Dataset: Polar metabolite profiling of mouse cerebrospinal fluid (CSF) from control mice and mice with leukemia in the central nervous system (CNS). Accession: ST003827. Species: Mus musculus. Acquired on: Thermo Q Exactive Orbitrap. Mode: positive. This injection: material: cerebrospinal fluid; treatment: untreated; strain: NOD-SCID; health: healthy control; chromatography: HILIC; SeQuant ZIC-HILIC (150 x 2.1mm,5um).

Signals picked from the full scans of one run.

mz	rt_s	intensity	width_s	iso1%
421.869	1049	3.9e5	30	-
168.952	1049	3.5e5	16	-
77.643	1049	2.5e5	14	-
885.794	1051	6.8e5	32	-
946.791	1051	6.7e5	35	-
746.796	1051	6.0e5	14	-
810.769	1051	5.6e5	16	-
903.769	1051	3.6e5	13	-
956.749	1051	3.4e5	14	-
613.777	1051	3.3e5	14	-
830.779	1052	6.0e5	14	-
342.896	1052	4.8e5	35	-
662.814	1052	3.9e5	14	-
925.752	1052	3.6e5	14	-
894.752	1052	2.8e5	14	-
652.765	1054	1.2e6	17	-
780.710	1054	6.4e5	17	-
872.769	1054	5.5e5	14	-
788.787	1054	5.5e5	16	-
799.779	1054	5.3e5	13	-
841.769	1054	5.2e5	21	-
819.788	1054	5.1e5	14	-
842.710	1054	4.7e5	16	-
832.753	1054	3.8e5	13	-
726.787	1054	3.6e5	13	-
821.761	1054	3.2e5	10	-
570.784	1054	2.7e5	16	-
630.783	1055	1.1e6	19	-
798.747	1055	7.6e5	14	-
820.730	1055	6.1e5	17	-
922.748	1055	4.8e5	16	-
737.778	1055	4.7e5	11	-
600.814	1055	4.6e5	10	-
695.787	1055	4.3e5	10	-
622.795	1055	4.2e5	13	-
852.759	1055	3.8e5	19	-
675.776	1055	3.4e5	13	-
850.787	1055	3.3e5	11	-
944.729	1055	3.2e5	16	-
735.806	1055	3.2e5	19	-
